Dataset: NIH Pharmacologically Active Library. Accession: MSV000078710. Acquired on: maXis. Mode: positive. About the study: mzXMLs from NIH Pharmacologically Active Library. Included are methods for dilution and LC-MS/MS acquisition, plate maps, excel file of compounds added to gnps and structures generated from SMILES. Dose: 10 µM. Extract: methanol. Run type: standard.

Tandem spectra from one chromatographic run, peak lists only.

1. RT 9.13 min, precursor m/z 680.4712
data = [(327.0812, 26), (328.0868, 11), (340.3594, 9), (363.1640, 8), (383.1390, 54), (384.1453, 9), (435.1448, 8), (439.1989, 62), (440.2099, 44), (495.2656, 100), (496.2683, 47), (497.2702, 16), (551.3257, 68), (552.3278, 27), (553.3421, 9), (607.3873, 44), (608.3974, 20), (609.4025, 10), (625.6834, 8), (663.4491, 17), (664.4551, 9), (680.4651, 11)]

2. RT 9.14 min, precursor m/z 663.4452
data = [(115.0753, 17), (136.1170, 19), (147.1261, 21), (184.8862, 19), (226.9518, 38), (251.0496, 29), (252.8816, 30), (273.1898, 17), (307.1045, 25), (327.0765, 50), (328.0887, 17), (383.1443, 62), (384.1506, 40), (439.2053, 100), (440.2047, 39), (495.2620, 90), (496.2757, 45), (551.3185, 86), (551.3344, 65), (552.3397, 21), (553.3420, 20), (607.4013, 31)]

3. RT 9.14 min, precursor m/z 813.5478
data = [(148.1138, 68), (150.1258, 100), (153.1337, 53), (154.1012, 67), (233.0746, 60), (281.0487, 64), (288.2786, 49), (303.1627, 53), (306.8891, 52), (313.1939, 49), (362.9295, 75), (393.2260, 60), (397.8653, 55), (439.8741, 55), (468.2913, 56), (469.7310, 49), (489.8277, 60), (543.7892, 49), (772.3997, 61), (797.3181, 51), (809.5320, 67), (810.9484, 58)]

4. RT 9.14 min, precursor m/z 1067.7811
data = [(59.9124, 9), (132.1051, 8), (226.9530, 10), (259.9102, 6), (263.1958, 8), (264.0433, 6), (279.9121, 6), (313.1809, 51), (314.1778, 9), (315.1822, 9), (317.1370, 6), (368.3567, 6), (405.2563, 7), (420.8979, 6), (517.8139, 6), (537.3931, 10), (537.3992, 17), (551.5959, 6), (553.3893, 100), (554.3923, 37), (555.3913, 21), (770.7632, 7)]

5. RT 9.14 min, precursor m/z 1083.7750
data = [(177.1211, 11), (218.9206, 10), (227.9736, 10), (250.0644, 10), (263.1972, 14), (264.1986, 9), (276.8735, 10), (293.0802, 10), (312.1847, 12), (313.1787, 69), (338.1305, 11), (345.8711, 11), (422.3201, 14), (537.3884, 23), (538.4027, 11), (553.3882, 100), (554.3875, 24), (555.3922, 24), (566.4267, 14), (567.4337, 11), (685.4343, 10), (1079.2557, 12)]

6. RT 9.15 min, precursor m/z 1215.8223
data = [(155.0609, 6), (157.0524, 6), (158.9589, 6), (178.0946, 6), (263.1945, 12), (313.1318, 5), (313.1803, 60), (314.1833, 13), (416.3614, 6), (417.2431, 6), (426.2559, 6), (537.3974, 6), (552.2285, 6), (553.3879, 100), (554.3947, 52), (555.3899, 22), (556.3962, 8), (685.4321, 7), (685.4399, 19), (701.4003, 10), (802.7056, 6), (1213.7245, 7)]

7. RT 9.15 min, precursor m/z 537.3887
data = [(121.0896, 7), (129.9898, 7), (157.9667, 7), (174.1131, 8), (199.0863, 7), (234.2032, 7), (242.9615, 8), (244.8234, 9), (258.1898, 8), (260.2022, 7), (271.2654, 7), (283.2854, 7), (305.0577, 9), (315.2082, 7), (376.8124, 7), (381.0976, 7), (381.3191, 8), (492.0811, 11), (495.3594, 11), (513.2630, 8), (513.6148, 14), (537.3936, 100)]

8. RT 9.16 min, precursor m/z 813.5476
data = [(137.0250, 21), (148.1141, 24), (150.1219, 21), (151.1354, 31), (158.9664, 30), (175.1321, 21), (222.0889, 19), (226.9530, 22), (269.9655, 22), (284.2812, 22), (293.1346, 22), (306.8955, 22), (380.7402, 21), (467.8090, 23), (498.7839, 20), (537.3989, 55), (554.2593, 20), (570.7328, 20), (577.2274, 19), (685.6374, 20), (798.5063, 21), (813.5516, 100)]

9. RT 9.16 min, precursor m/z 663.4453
data = [(119.0613, 12), (251.0342, 12), (307.1133, 20), (307.2029, 15), (313.1937, 16), (327.0772, 17), (329.0823, 24), (370.0815, 12), (383.1447, 100), (439.1990, 53), (439.3900, 14), (495.2657, 63), (495.4512, 12), (496.2615, 39), (531.3251, 15), (551.3246, 53), (552.3309, 32), (607.3915, 12), (616.4178, 14), (626.3555, 13), (627.4270, 12), (648.9108, 12)]

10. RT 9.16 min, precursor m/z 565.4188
data = [(121.0853, 25), (129.9861, 24), (132.9850, 22), (158.9741, 23), (169.1963, 19), (184.1643, 21), (192.1412, 22), (209.1663, 18), (226.9530, 33), (252.8798, 24), (277.1086, 21), (283.2552, 20), (347.1418, 18), (455.1873, 19), (495.2785, 20), (519.3185, 18), (520.3124, 24), (562.3755, 31), (563.0370, 24), (563.3758, 100), (563.4479, 21), (565.4221, 89)]

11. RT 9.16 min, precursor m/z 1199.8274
data = [(226.9560, 4), (265.9516, 4), (311.9262, 4), (323.9824, 4), (392.3305, 7), (401.9409, 4), (405.9692, 4), (423.7733, 5), (441.3279, 5), (471.3672, 5), (537.3908, 100), (538.3973, 51), (538.5082, 6), (539.3979, 15), (540.3904, 4), (541.4417, 4), (553.3923, 5), (595.9692, 4), (685.3039, 4), (685.4391, 41), (686.4291, 12), (687.4236, 7)]

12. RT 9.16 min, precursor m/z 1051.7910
data = [(226.9518, 12), (316.2833, 8), (344.1741, 10), (348.2738, 8), (384.9110, 7), (387.3736, 11), (388.3760, 7), (389.2497, 8), (400.1831, 8), (401.1911, 9), (438.2934, 11), (448.2287, 9), (511.3214, 7), (535.3563, 8), (537.3942, 100), (538.3972, 40), (539.3934, 20), (584.4659, 8), (685.4393, 7), (796.9302, 7), (985.5144, 8), (1049.7546, 7)]

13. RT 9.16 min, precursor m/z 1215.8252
data = [(203.0034, 6), (312.1683, 7), (313.1797, 47), (314.1783, 20), (315.1830, 11), (365.7370, 7), (432.1068, 6), (442.3069, 6), (460.6688, 7), (499.9804, 7), (550.6379, 7), (551.3761, 6), (553.3903, 100), (554.3888, 34), (555.3806, 10), (556.3992, 9), (565.4197, 6), (685.4380, 15), (701.4188, 7), (702.4003, 7), (821.7017, 7), (1213.7073, 6)]

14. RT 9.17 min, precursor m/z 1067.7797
data = [(90.9789, 16), (158.9664, 16), (203.1963, 14), (238.9113, 13), (261.2596, 13), (263.1869, 11), (268.0102, 11), (313.1819, 54), (314.1839, 18), (327.0923, 17), (336.0110, 13), (405.2397, 14), (408.3226, 15), (526.7838, 15), (537.3879, 14), (553.3832, 100), (554.3885, 32), (555.4034, 12), (594.7405, 11), (626.4103, 12), (685.4289, 12), (723.5729, 12)]

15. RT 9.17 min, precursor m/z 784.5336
data = [(51.0610, 14), (88.9270, 11), (107.0763, 14), (117.0868, 13), (122.0973, 100), (123.0960, 14), (124.0856, 13), (125.0930, 13), (157.0449, 13), (200.1352, 15), (216.9167, 13), (226.9522, 13), (247.0489, 15), (306.9042, 12), (313.1764, 13), (330.1483, 17), (341.0279, 14), (495.2660, 19), (532.7391, 14), (551.3265, 12), (552.3285, 12), (781.5365, 14)]

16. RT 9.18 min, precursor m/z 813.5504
data = [(148.1007, 31), (150.1254, 34), (151.1205, 61), (154.1003, 24), (155.0730, 26), (158.9652, 24), (161.0685, 23), (173.1149, 27), (189.0826, 25), (226.9600, 49), (249.1962, 26), (252.3164, 25), (275.0975, 29), (285.2414, 25), (299.1556, 24), (442.8675, 23), (467.2791, 23), (523.3945, 31), (537.3959, 29), (591.3615, 25), (619.6284, 25), (813.5582, 100)]

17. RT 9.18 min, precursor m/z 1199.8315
data = [(129.9837, 4), (308.8933, 4), (317.8955, 4), (333.7343, 4), (416.8239, 4), (477.5663, 4), (518.9370, 4), (537.3902, 100), (537.4610, 4), (538.3945, 33), (539.3987, 17), (540.3964, 4), (540.9980, 4), (551.6887, 4), (625.3391, 4), (650.8026, 4), (685.4344, 44), (685.5353, 6), (686.4359, 19), (687.4407, 9), (748.7688, 4), (942.2852, 4)]

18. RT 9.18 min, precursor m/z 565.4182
data = [(82.9298, 26), (129.9917, 29), (165.9062, 25), (210.9199, 29), (226.9557, 27), (228.1266, 24), (277.2276, 29), (278.9169, 33), (323.7241, 26), (369.2047, 24), (390.2631, 27), (399.2395, 31), (415.2001, 26), (418.7360, 28), (418.7726, 28), (419.0089, 28), (521.3428, 26), (523.4172, 27), (561.6675, 29), (563.3830, 100), (563.4709, 30), (563.5229, 25)]

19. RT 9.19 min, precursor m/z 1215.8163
data = [(226.9514, 22), (263.2027, 19), (264.1270, 18), (302.8712, 20), (309.1977, 16), (313.1844, 100), (314.1866, 29), (327.8266, 18), (349.8389, 17), (423.0807, 17), (430.9155, 19), (553.3864, 98), (554.3922, 69), (555.3961, 19), (666.6689, 16), (685.4398, 41), (688.5164, 16), (701.3969, 26), (702.4123, 21), (949.6924, 18), (956.6115, 18), (980.5272, 19)]

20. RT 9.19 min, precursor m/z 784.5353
data = [(50.9742, 18), (90.9712, 15), (122.0969, 100), (123.0931, 16), (124.0853, 30), (158.9600, 15), (184.8859, 17), (226.9467, 15), (293.0798, 13), (308.8898, 15), (382.2831, 16), (449.1684, 18), (464.6711, 20), (500.4606, 15), (531.8431, 14), (535.3050, 16), (535.3510, 14), (540.8823, 16), (551.3287, 37), (592.3803, 17), (685.4310, 39), (771.8069, 15)]

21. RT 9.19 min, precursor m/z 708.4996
data = [(147.1140, 21), (152.0419, 22), (194.1575, 21), (279.8751, 21), (291.2325, 26), (353.1525, 21), (353.3470, 22), (364.1586, 20), (376.6960, 21), (376.7926, 20), (392.8348, 22), (429.2108, 26), (440.2133, 37), (495.2648, 100), (496.2655, 29), (536.3232, 22), (551.3181, 53), (553.3027, 25), (562.6727, 23), (607.3892, 63), (608.3770, 24), (663.4516, 41)]

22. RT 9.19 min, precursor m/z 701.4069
data = [(120.0121, 51), (155.0483, 46), (158.9687, 46), (205.1384, 39), (226.9508, 100), (241.0570, 40), (265.9546, 53), (386.8224, 43), (397.3369, 39), (463.2478, 37), (473.3868, 46), (475.1944, 36), (512.6629, 38), (530.2653, 41), (531.7100, 36), (547.3682, 39), (560.3947, 48), (561.3078, 36), (578.5904, 48), (601.3740, 46), (617.3712, 37), (670.8793, 41)]

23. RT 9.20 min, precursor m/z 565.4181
data = [(90.9844, 22), (132.9846, 21), (143.0158, 20), (158.9609, 26), (184.8772, 25), (185.0480, 27), (206.9007, 22), (207.0410, 17), (208.1681, 27), (220.8768, 19), (257.1061, 20), (283.1272, 25), (299.1758, 21), (402.7862, 17), (419.3098, 17), (425.7452, 19), (434.9402, 25), (467.8593, 20), (495.2780, 21), (521.3693, 17), (563.3705, 100), (565.4221, 82)]

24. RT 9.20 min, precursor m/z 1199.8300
data = [(112.9012, 6), (158.9659, 5), (259.1719, 5), (306.9196, 4), (391.7777, 5), (430.7166, 5), (451.2074, 4), (454.8846, 4), (535.3640, 4), (536.3915, 5), (537.2824, 4), (537.3895, 100), (538.3949, 43), (539.3954, 7), (540.4086, 5), (603.5667, 5), (606.7835, 4), (654.9871, 4), (685.4308, 34), (686.4299, 12), (687.4373, 14), (693.6796, 5)]

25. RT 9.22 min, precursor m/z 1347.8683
data = [(158.9734, 6), (226.9553, 6), (418.8086, 5), (480.0785, 7), (487.6790, 6), (495.2860, 6), (516.8436, 6), (531.7396, 8), (537.3925, 5), (566.6257, 5), (574.2267, 7), (612.7845, 5), (641.6185, 6), (663.4519, 6), (685.4319, 100), (685.5300, 8), (686.4373, 50), (687.4393, 15), (703.2531, 5), (941.7034, 6), (951.1943, 6), (953.2948, 6)]

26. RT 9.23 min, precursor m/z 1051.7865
data = [(172.1106, 19), (302.0367, 15), (361.9019, 18), (370.1955, 17), (380.4171, 22), (386.3015, 14), (386.3680, 17), (390.1841, 13), (430.9234, 16), (470.3901, 21), (490.8138, 18), (509.4228, 13), (529.7974, 16), (537.3935, 100), (538.4048, 33), (539.4091, 32), (540.3912, 15), (540.4328, 13), (593.6719, 16), (687.4247, 15), (730.2039, 15), (832.8746, 17)]

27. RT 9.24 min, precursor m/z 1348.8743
data = [(100.8944, 9), (156.0386, 9), (158.9560, 10), (175.0317, 8), (255.9868, 8), (300.1580, 8), (374.8938, 11), (378.8620, 8), (441.9586, 8), (495.2774, 11), (535.3690, 8), (537.3983, 9), (564.6049, 10), (685.4323, 100), (686.1729, 8), (686.4289, 55), (687.4453, 17), (687.5011, 10), (688.4355, 10), (691.4225, 10), (691.8937, 8), (1056.4052, 8)]

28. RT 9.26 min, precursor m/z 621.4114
data = [(128.9531, 80), (147.9345, 59), (193.0855, 74), (240.9593, 91), (261.9640, 63), (294.0923, 76), (311.1498, 78), (315.8403, 76), (355.9065, 82), (372.2471, 63), (375.7729, 78), (405.7999, 65), (411.1701, 74), (455.2074, 72), (475.2155, 59), (494.1175, 74), (556.3494, 85), (569.8618, 100), (581.6914, 87), (618.5630, 87), (619.3825, 85), (619.4229, 59)]

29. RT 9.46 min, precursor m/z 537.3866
data = [(160.9851, 53), (232.9314, 34), (284.1801, 39), (311.7682, 51), (318.7868, 45), (320.9796, 37), (363.7749, 57), (365.8125, 38), (376.8466, 37), (388.8448, 41), (390.7034, 35), (396.2425, 38), (420.3298, 48), (429.8129, 67), (431.3121, 40), (432.7890, 62), (446.3464, 45), (448.8224, 51), (462.2885, 35), (502.1493, 50), (507.7489, 79), (537.3885, 100)]

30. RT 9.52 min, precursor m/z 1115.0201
data = [(146.9728, 9), (163.8794, 15), (165.8421, 22), (176.0101, 12), (177.0070, 17), (194.0358, 100), (196.0354, 30), (204.0133, 16), (204.0203, 12), (204.0292, 19), (212.0023, 14), (308.1207, 10), (705.9433, 19), (710.0795, 13), (769.9942, 11), (820.5258, 9), (865.3583, 20), (899.4474, 14), (921.5662, 6), (925.5220, 11), (944.0333, 10), (970.6922, 14)]

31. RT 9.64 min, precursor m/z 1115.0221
data = [(106.1308, 22), (144.1466, 13), (155.0534, 22), (176.0208, 21), (183.8645, 20), (191.0034, 22), (192.0181, 23), (194.0358, 100), (195.0350, 21), (195.0990, 15), (196.0286, 35), (204.0141, 21), (215.0009, 11), (482.2014, 11), (536.2683, 34), (629.7572, 29), (747.7350, 21), (799.7080, 11), (960.4019, 11), (967.7622, 18), (973.4421, 10), (1005.4901, 20)]

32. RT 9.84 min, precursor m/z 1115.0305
data = [(133.9877, 23), (178.0231, 14), (192.0201, 12), (193.0281, 19), (194.0369, 100), (196.0342, 21), (196.0651, 13), (199.0613, 17), (206.0321, 18), (364.8738, 25), (515.9230, 12), (607.9876, 13), (658.2793, 16), (826.9427, 11), (832.7451, 14), (867.0123, 17), (907.8018, 18), (909.9920, 18), (947.5490, 10), (986.5780, 12), (1013.3264, 14), (1055.5548, 13)]
